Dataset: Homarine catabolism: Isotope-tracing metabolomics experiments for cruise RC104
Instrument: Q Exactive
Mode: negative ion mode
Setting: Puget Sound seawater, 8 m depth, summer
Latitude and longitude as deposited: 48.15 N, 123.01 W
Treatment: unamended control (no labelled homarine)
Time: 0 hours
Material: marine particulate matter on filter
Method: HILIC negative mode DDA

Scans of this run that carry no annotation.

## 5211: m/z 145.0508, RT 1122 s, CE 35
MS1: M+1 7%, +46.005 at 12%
33-100%: 118.040 145.051 | 8-33%: 77.013 | 0-8%: 65.013 64.018 90.008 119.024 100.925 78.917

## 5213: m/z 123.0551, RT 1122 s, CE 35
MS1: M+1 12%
33-100%: 123.055 81.045 | 8-33%: 82.029 58.029 64.018 65.013 | 0-8%: 95.060 60.992 96.044 79.029 66.009 82.040 56.995 95.012

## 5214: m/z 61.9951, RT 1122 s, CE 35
33-100%: 61.987 61.995 | 0-8%: 60.992

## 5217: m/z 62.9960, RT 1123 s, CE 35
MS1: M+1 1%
33-100%: 62.996 | 0-8%: 60.992

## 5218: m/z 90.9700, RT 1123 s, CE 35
33-100%: 90.970 | 8-33%: 74.989 50.002 | 0-8%: 64.018 59.966 76.067

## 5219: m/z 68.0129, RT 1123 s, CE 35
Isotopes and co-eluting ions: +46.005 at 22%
33-100%: 68.013 50.002 | 0-8%: 65.997

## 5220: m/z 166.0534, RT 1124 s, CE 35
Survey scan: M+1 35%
33-100%: 166.054 79.956 | 8-33%: 124.050 | 0-8%: 97.039 82.040 80.964 81.045 109.040 123.055 67.029 125.035 150.008 90.008 139.050

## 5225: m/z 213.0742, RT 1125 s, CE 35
33-100%: 213.078 | 8-33%: 64.969 149.116 63.961 | 0-8%: 147.100 142.004 141.001 93.053 92.049 136.043 157.015 65.968 137.046 156.012

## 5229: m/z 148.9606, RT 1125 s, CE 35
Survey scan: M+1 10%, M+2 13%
33-100%: 148.961 74.993 | 0-8%: 106.040 65.997 75.993

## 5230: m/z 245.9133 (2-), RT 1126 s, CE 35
33-100%: 232.924 74.993 233.423 241.940 254.930 | 8-33%: 219.934 228.950 241.442 338.895 75.993 254.430 228.452 276.925 219.446

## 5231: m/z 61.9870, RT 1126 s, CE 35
33-100%: 61.987 61.995 | 0-8%: 60.992

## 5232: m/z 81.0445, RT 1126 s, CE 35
33-100%: 81.045 | 8-33%: 65.013 | 0-8%: 64.018 70.901 63.961 63.955

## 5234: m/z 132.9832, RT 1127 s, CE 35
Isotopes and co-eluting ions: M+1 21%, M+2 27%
33-100%: 132.983 | 8-33%: 74.993 | 0-8%: 93.000 65.013 106.040 91.029 82.040 92.032 67.029 105.045 68.024

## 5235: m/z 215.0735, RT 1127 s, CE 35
33-100%: 215.074 | 8-33%: 148.961 66.965 149.116 65.957 147.100 | 0-8%: 174.940 144.008 144.000 192.951 142.996 132.983 74.993 93.053

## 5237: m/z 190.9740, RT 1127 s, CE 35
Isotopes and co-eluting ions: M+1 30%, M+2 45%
33-100%: 190.974 | 0-8%: 164.939 150.958 90.970 132.983 74.993 108.055 134.981 168.960

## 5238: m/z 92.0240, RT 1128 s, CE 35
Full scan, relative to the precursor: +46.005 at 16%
33-100%: 65.013 92.024 | 0-8%: 50.002 64.018 51.006

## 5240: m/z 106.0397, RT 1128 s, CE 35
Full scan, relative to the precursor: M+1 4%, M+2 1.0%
33-100%: 106.040 | 8-33%: 65.013 64.018 | 0-8%: 79.029 90.910 62.082 68.082

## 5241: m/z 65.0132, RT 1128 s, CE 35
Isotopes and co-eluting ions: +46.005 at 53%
33-100%: 65.013 | 0-8%: 64.005 64.969

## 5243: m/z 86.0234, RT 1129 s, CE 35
33-100%: 86.023 | 0-8%: 81.891 57.985 74.044

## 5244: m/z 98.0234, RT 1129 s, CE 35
33-100%: 98.023 | 0-8%: 70.029 66.008 80.024 63.894 91.057 63.997 79.982 80.955 95.028

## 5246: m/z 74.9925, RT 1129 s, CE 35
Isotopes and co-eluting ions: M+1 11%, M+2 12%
33-100%: 74.993 | 0-8%: 59.966

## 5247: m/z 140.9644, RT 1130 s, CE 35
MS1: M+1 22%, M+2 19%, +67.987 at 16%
33-100%: 74.993 | 0-8%: 63.961

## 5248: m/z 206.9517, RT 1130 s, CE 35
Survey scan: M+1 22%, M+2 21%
33-100%: 206.952 | 0-8%: 132.983 74.992 188.941

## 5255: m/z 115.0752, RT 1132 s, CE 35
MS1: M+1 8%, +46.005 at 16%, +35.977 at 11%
33-100%: 115.075 74.993 | 8-33%: 73.039 89.013 | 0-8%: 71.013 71.049 97.930 64.018 72.044 58.029

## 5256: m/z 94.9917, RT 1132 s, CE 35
33-100%: 76.969 94.992

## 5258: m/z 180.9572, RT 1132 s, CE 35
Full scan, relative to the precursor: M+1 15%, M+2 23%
33-100%: 74.993 140.964 | 8-33%: 158.975 | 0-8%: 180.957

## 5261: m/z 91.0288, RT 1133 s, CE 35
33-100%: 91.029 74.990 | 8-33%: 50.002 | 0-8%: 64.018 59.966 65.013 88.122

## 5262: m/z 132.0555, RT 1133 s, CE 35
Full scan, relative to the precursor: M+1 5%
33-100%: 91.029 132.056 67.029 | 8-33%: 105.045 81.045 65.013 74.992 | 0-8%: 64.018 77.013 90.034 50.002 93.000 90.017 106.040

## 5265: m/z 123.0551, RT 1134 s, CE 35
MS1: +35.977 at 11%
33-100%: 123.055 81.045 | 8-33%: 82.029 65.013 58.029 64.018 | 0-8%: 95.060 96.044 67.029 60.992 82.040 54.047 57.036 79.029

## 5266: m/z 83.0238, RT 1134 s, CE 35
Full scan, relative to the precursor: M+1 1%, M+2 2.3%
33-100%: 83.024 | 0-8%: 65.013 68.000 56.000

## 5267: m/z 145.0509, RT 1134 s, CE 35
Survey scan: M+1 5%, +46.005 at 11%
33-100%: 118.040 145.051 | 8-33%: 77.013 | 0-8%: 64.018 65.013 91.029 85.059 104.024 92.024 119.024 77.032 51.011

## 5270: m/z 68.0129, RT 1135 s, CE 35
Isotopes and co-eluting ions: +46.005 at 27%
33-100%: 68.013 50.002 | 0-8%: 65.997

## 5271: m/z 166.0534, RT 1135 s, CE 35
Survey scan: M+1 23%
33-100%: 166.054 79.956 | 8-33%: 97.040 | 0-8%: 124.051 139.050 82.040 81.045 125.035 80.964 74.993 109.040 67.029 82.029 123.055

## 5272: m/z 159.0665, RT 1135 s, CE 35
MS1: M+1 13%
33-100%: 106.040 78.918 159.067 74.993 65.013 132.056 118.040 | 8-33%: 76.990 119.048 91.029 93.053 89.013 132.983 90.009

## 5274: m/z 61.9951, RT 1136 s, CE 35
33-100%: 61.987 61.995 | 0-8%: 60.992

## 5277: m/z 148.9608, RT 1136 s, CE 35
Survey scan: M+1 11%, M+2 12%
33-100%: 148.961 74.993 | 0-8%: 106.040 122.035 65.013

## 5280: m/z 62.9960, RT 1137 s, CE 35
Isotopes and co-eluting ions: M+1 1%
33-100%: 62.996 | 0-8%: 60.992

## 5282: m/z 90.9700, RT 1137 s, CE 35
33-100%: 90.970 | 8-33%: 74.990 50.002 | 0-8%: 64.018 65.013 59.966 62.061 62.054

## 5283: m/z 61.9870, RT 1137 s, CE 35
33-100%: 61.987 61.995 | 0-8%: 60.992

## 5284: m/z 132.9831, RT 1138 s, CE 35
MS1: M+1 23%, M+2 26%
33-100%: 132.983 | 8-33%: 74.993 | 0-8%: 93.000 106.040 65.013 91.029 92.032 82.040 105.044 67.029 75.996 92.024 64.018

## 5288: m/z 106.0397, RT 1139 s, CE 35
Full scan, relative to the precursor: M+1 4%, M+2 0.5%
33-100%: 106.040 | 8-33%: 65.013 64.018 | 0-8%: 79.029

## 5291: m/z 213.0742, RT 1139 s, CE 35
33-100%: 213.078 | 8-33%: 64.969 149.115 63.961 | 0-8%: 147.100 142.004 141.000 93.053 92.049 136.043 157.015 137.046 156.012 148.112

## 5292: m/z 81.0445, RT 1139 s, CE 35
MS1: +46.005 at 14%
33-100%: 81.045 | 8-33%: 65.013 | 0-8%: 64.018

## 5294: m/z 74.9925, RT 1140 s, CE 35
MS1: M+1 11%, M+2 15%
33-100%: 74.993 | 0-8%: 59.966

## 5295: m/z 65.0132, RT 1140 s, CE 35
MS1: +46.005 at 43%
33-100%: 65.013 | 0-8%: 64.005

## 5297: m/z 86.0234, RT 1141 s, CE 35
33-100%: 86.023 | 0-8%: 72.339 66.455 75.709 77.832 52.139 75.341 66.531 80.450 79.090 69.343 57.347 79.415 79.201

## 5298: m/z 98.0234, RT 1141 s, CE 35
33-100%: 98.023 | 0-8%: 70.029 66.008 80.024 52.945

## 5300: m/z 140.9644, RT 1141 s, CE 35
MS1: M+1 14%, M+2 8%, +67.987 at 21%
33-100%: 74.993 | 0-8%: 63.961 99.055

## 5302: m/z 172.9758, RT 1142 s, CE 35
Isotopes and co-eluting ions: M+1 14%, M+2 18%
33-100%: 132.983 172.976 74.993 | 8-33%: 131.081 154.959 90.970 132.056 | 0-8%: 146.035 154.947 65.013 91.029 119.024 133.984 146.071

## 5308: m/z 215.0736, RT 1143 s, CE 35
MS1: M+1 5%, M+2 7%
33-100%: 215.074 | 8-33%: 148.961 66.965 149.115 65.957 | 0-8%: 147.100 174.941 144.008 144.000 93.053 74.992 142.996 132.983 138.038

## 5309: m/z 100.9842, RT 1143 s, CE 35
33-100%: 74.993 58.029 | 8-33%: 60.992 56.994 66.031 82.031

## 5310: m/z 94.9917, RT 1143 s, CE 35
33-100%: 76.969 94.992

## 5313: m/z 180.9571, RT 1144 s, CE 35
33-100%: 74.993 140.964 | 8-33%: 158.975 | 0-8%: 180.958 154.040

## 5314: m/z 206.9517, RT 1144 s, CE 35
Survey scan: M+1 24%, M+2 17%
33-100%: 206.952 | 0-8%: 132.983 74.993 188.941 126.904

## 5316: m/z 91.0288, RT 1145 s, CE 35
33-100%: 91.029 | 8-33%: 50.002 74.990 | 0-8%: 64.018 65.013 59.966 64.005 51.015

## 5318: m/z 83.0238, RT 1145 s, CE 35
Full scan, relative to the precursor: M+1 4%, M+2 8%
33-100%: 83.024 | 0-8%: 65.013 65.997 56.000

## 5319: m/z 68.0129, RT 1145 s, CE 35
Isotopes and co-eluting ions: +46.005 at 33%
33-100%: 68.013 50.002 | 0-8%: 65.997

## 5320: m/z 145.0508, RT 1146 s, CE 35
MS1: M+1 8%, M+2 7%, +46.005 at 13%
33-100%: 118.040 145.051 | 8-33%: 77.013 65.013 | 0-8%: 64.018 104.025 105.032 81.045 79.110 118.906 121.097 85.110 50.077 74.951

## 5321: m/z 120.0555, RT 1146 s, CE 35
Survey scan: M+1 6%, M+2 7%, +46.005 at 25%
33-100%: 120.056 | 0-8%: 94.992 79.029 65.013 93.008 93.044 78.034 105.032 65.997 77.013 61.987 102.922 68.878 111.091

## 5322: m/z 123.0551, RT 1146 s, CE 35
33-100%: 123.055 81.045 | 8-33%: 82.029 58.029 65.013 64.018 | 0-8%: 82.040 95.060 96.044 95.024 66.009 95.013 60.992 79.029

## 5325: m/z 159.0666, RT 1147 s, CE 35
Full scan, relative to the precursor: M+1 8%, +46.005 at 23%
33-100%: 106.040 159.067 78.918 74.993 65.013 132.056 | 8-33%: 118.040 119.048 91.029 93.053 76.990 89.013 90.008 116.024

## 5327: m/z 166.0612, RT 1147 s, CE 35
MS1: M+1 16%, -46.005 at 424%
33-100%: 79.956 | 8-33%: 124.051 82.040 97.040 81.045 80.964 | 0-8%: 109.040 139.050 65.013 123.055 74.993 125.035 83.024 107.024

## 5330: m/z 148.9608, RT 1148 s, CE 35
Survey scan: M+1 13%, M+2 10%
33-100%: 148.961 74.993 | 0-8%: 106.040 90.932 65.013

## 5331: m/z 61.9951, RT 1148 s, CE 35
33-100%: 61.987 61.995 | 0-8%: 60.992

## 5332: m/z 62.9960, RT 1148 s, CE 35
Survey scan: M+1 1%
33-100%: 62.996

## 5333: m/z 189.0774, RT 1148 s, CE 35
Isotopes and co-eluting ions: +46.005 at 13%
33-100%: 164.938 150.958 132.983 90.970 | 8-33%: 74.992 134.981 76.990 168.960 172.963 149.082 108.056 105.044 81.045 164.046

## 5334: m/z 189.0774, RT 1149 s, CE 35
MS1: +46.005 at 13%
33-100%: 148.961 | 8-33%: 74.993 132.983 174.940 189.077 106.040 | 0-8%: 90.970 147.067 162.066 82.040 148.051 65.013 120.056 149.962

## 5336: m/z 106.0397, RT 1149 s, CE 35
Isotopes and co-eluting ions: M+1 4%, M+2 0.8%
33-100%: 106.040 | 8-33%: 65.013 64.018 | 0-8%: 79.029

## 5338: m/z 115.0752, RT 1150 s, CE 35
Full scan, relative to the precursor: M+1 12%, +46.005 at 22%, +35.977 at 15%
33-100%: 115.075 74.993 | 8-33%: 73.039 71.049 89.013 | 0-8%: 59.013 78.890 113.079 71.013 103.979 97.930 56.032

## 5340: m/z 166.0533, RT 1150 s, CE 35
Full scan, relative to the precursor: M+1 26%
33-100%: 166.054 79.956 | 8-33%: 124.050 | 0-8%: 97.039 82.040 81.045 125.034 80.964 139.050 67.029 109.040 74.992 83.043 124.087

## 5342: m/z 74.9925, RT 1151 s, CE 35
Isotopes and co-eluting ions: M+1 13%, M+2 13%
33-100%: 74.993 | 0-8%: 59.966

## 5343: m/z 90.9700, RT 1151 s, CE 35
33-100%: 90.970 | 8-33%: 74.990 50.002 | 0-8%: 64.018 59.966 67.082 69.909 67.094 73.004 59.920

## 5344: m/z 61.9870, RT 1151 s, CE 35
33-100%: 61.987 61.995 | 0-8%: 60.992

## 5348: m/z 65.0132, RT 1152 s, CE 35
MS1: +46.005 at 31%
33-100%: 65.013 | 0-8%: 64.005 64.969

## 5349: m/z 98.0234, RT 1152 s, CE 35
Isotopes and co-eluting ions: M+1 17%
33-100%: 98.023 | 0-8%: 80.024 70.029 66.009 80.013 79.093 79.081

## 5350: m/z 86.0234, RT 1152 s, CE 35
33-100%: 86.023 | 0-8%: 69.201 76.921 56.505 75.484 66.169 72.291 75.539 56.683 74.174 75.410 69.395

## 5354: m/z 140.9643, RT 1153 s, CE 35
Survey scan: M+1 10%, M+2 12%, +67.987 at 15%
33-100%: 74.993 | 0-8%: 63.961

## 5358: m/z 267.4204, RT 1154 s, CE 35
33-100%: 241.922 74.993 228.933 253.918 | 8-33%: 61.987 240.946 75.993 245.925 225.089 240.089 50.910 178.042 60.992

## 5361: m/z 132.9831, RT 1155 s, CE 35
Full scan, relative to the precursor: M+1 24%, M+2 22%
33-100%: 132.983 | 8-33%: 74.993 | 0-8%: 91.029 106.040 65.013 93.000 67.029 82.040 92.032 92.024 105.045 106.029 64.018 68.032

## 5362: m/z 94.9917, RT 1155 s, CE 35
33-100%: 76.969 94.992 | 0-8%: 68.013

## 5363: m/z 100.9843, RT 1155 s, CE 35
33-100%: 74.993 58.029 56.995 | 8-33%: 60.992

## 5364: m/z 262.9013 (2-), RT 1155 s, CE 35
33-100%: 249.911 258.928 222.914 258.429 236.922 271.919 74.993 | 8-33%: 280.920 250.412 156.942 249.923 245.939 259.428 225.942

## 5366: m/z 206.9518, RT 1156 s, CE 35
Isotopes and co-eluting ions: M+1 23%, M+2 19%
33-100%: 206.952 | 0-8%: 132.983 74.993

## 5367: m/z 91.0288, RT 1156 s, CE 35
33-100%: 91.029 | 8-33%: 50.002 74.990 | 0-8%: 64.018 65.013 59.966 75.961

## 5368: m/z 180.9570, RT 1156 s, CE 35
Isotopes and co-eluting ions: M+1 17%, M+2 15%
33-100%: 74.993 140.964 | 8-33%: 158.975 | 0-8%: 180.957 75.993

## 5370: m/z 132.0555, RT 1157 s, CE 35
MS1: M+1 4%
33-100%: 91.029 132.056 67.029 | 8-33%: 105.045 81.045 65.013 74.993 | 0-8%: 64.018 50.002 77.013 93.000 90.034 106.040

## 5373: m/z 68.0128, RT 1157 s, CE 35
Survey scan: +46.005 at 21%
33-100%: 68.013 50.002 | 0-8%: 65.997

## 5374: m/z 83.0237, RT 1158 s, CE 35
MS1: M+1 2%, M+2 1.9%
33-100%: 83.024 | 0-8%: 65.013 79.110

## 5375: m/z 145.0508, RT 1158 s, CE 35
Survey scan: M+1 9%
33-100%: 118.040 145.051 | 8-33%: 77.013 | 0-8%: 64.018 65.013 91.029

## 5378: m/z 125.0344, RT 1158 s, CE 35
33-100%: 67.029 125.035 65.997 | 8-33%: 58.029 83.043 72.916 83.024 72.959 54.056 52.074 72.876

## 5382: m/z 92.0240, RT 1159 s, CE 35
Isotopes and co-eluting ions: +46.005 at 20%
33-100%: 65.013 92.024 | 8-33%: 50.002
